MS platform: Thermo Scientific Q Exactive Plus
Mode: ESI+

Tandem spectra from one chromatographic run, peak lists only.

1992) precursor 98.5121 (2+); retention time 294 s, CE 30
strong (>30%): 81.0701 79.0546
medium (5-30%): 55.0549 87.0042 68.6754 113.9638 72.9376 70.0657 97.0094 57.9355 71.0497 53.0392 90.9480 131.9744 56.0502 165.9732 68.4336 56.9592

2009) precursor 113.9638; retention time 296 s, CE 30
strong (>30%): 69.6427 65.1051 72.6284 58.2172

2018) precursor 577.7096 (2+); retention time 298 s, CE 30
strong (>30%): 577.7103 136.0757 129.1021 226.1551
medium (5-30%): 84.0810 88.0394 102.0550 568.7039 563.7138 84.0446 213.0873 569.2080 91.0543 366.0788 496.1766 119.0492 564.2176 217.0813

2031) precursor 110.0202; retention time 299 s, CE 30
strong (>30%): 69.1085 97.4261 79.5900 63.7839

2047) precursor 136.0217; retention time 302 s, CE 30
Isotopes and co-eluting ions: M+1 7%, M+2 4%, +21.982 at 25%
strong (>30%): 68.6754 136.0217 97.4234
medium (5-30%): 96.3764 128.7130

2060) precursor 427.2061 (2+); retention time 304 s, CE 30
strong (>30%): 159.1129 667.3047 72.0813
medium (5-30%): 187.1077 70.0656 120.0808 668.3102 60.0450 114.0913 87.0553 217.0825 175.1192 160.1169 158.0929 418.2017 189.0869 322.1863 427.2076

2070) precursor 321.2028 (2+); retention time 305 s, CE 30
strong (>30%): 70.0656
medium (5-30%): 87.0441 68.6916 86.0968 72.0813 84.0811 97.4235 120.0808 129.1022 410.2415 312.6898 84.0447 642.0614 427.2645 134.2219 437.9619 116.0700 301.0951

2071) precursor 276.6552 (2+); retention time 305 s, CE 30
strong (>30%): 86.0966 129.1022 136.0755
medium (5-30%): 84.0809 403.1976 240.1345 132.1017 84.0445 385.1870 188.1052 222.1236 120.0808
weak (<5%): 375.2043 186.0915 68.9517 244.6467 70.0656 68.9552

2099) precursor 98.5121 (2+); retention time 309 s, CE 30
strong (>30%): 81.0701
medium (5-30%): 87.0041 79.0547 70.0657 113.9638 131.9743 55.0548 72.9378 57.9356 69.8314 53.0392 71.0497 69.0703 81.8751
weak (<5%): 134.3259 64.3648 50.8438 53.6584

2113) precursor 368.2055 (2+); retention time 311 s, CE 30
strong (>30%): 70.0656
medium (5-30%): 141.1020 169.0970 353.1817 365.2181 371.1917 203.1024 307.6870 323.6820 76.0397 74.0604 86.0967 274.1389 169.1335
weak (<5%): 359.2007 294.1821 177.0866 266.1494

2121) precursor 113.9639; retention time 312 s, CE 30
strong (>30%): 68.1728 97.4235 68.1768 83.2644 90.0236 78.1069 62.4747
medium (5-30%): 54.0052

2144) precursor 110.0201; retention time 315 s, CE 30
strong (>30%): 97.4251 69.1083 84.6273 69.1117 52.2075 54.9645

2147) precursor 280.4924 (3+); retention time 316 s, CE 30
strong (>30%): 72.0812 86.0965 84.0446
medium (5-30%): 110.0713 129.1023 364.1263 84.0810 68.2889 259.1540 352.6901 118.0861 150.0266 299.0616 253.0923 323.1708 70.0654 149.0235 97.4254

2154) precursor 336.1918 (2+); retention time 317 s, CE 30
strong (>30%): 120.0808 219.1495 72.0813 247.1441
medium (5-30%): 86.0968 220.1193 70.0656 201.1241 84.0809 136.0628 129.1028 189.1232
weak (<5%): 336.1958 103.0388 442.2783 87.0446 518.8251 121.0845

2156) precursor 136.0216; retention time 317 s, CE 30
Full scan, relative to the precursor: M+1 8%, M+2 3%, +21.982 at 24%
strong (>30%): 68.5796 136.0220 97.4266 97.4210
medium (5-30%): 84.1489 52.2646

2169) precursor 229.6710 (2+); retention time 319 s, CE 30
strong (>30%): 72.0813 129.1022 86.0966 116.0706
medium (5-30%): 70.0657 84.0811 55.0549 68.6932 120.0806 359.2660 68.6970 228.1705 97.4224 391.9505 69.0700 423.3853 218.3904
weak (<5%): 319.1519

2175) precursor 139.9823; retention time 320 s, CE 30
strong (>30%): 139.9820 116.9660 128.4310 97.4251
medium (5-30%): 53.0969 135.7808 74.5181 131.4415 51.1643 105.1466

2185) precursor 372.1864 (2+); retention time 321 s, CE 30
strong (>30%): 103.0389 327.2014 89.0597 133.0859 337.1494
medium (5-30%): 147.0653 86.0966 70.0656 355.1601 87.0442 372.1854 177.1127 72.0812 68.2369 201.1233 191.0910 97.4258 129.1022

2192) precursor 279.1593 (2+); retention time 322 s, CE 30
strong (>30%): 149.0235
medium (5-30%): 70.0657 57.0705 86.0967 68.2193 84.0810 120.0807 103.0390 97.4256 87.0442 200.1397 68.2232
weak (<5%): 228.1335 150.1277 72.0814 558.5263 97.4196 59.0500

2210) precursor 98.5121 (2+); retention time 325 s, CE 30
strong (>30%): 81.0701
medium (5-30%): 79.0545 87.0043 68.7345 131.9741 113.9636 70.0657 71.0496 98.5121 72.9376 55.0549 57.9354 52.1493 88.0044 111.3949
weak (<5%): 71.0608 57.0342 51.1832

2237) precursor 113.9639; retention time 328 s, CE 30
strong (>30%): 68.1747 97.4262
medium (5-30%): 97.4206 65.5048 65.4630 62.8658 71.1186 69.7710 80.0384 94.7880

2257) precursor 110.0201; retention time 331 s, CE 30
strong (>30%): 69.1102 70.0078 102.5891 51.2883 52.8283 97.4270 63.9900 52.0641 67.6807

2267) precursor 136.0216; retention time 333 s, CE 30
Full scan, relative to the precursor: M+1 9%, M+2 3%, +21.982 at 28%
strong (>30%): 68.1485 136.0215 97.4266 68.1445 120.3690
medium (5-30%): 105.4897 68.1382 62.7402 59.7350

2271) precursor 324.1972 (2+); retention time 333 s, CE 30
strong (>30%): 72.0813 136.0757 385.2562
medium (5-30%): 235.1442 70.0657 548.3182 175.1191 272.1729 255.1449 86.0966 263.1385 55.0549 549.3212 386.2598 116.0708 158.0927
weak (<5%): 140.0818 137.0794

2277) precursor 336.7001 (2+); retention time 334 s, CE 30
strong (>30%): 201.1232 229.1547 86.0966 70.0656 444.2827
medium (5-30%): 129.1021 103.0388 88.0394 229.1200 84.0810 156.1019 120.0809 202.1266 141.1025 147.0652 216.1354 445.2857 183.1119

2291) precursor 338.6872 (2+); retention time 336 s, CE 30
strong (>30%): 120.0808 70.0657
medium (5-30%): 173.0920 129.1021 84.0810 67.8891 86.0966 338.6881 529.3008 97.4238 72.0814 121.0845 357.2137 244.1296
weak (<5%): 504.2821 226.1192 234.1253 414.2718

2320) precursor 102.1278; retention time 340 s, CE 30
strong (>30%): 68.5728 97.4251 70.9392 62.8511
medium (5-30%): 93.7830 78.6983 74.3931

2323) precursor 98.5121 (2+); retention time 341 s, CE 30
strong (>30%): 81.0701
medium (5-30%): 79.0545 70.0656 72.9375 68.7322 113.9639 55.0548 87.0042 88.0045 71.0496 98.5118 131.9742 57.2650 57.0342 116.9944 127.4480 57.9355 90.9474

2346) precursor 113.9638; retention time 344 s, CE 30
strong (>30%): 68.1730 97.4274 97.4221
medium (5-30%): 106.6471 91.3359 92.4625 79.6162 56.4918 56.5620 74.7266

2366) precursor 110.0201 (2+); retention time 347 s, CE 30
strong (>30%): 69.1084 97.4263 138.3758 218.7745 144.9904 139.2867 173.0059 185.1936 76.8839
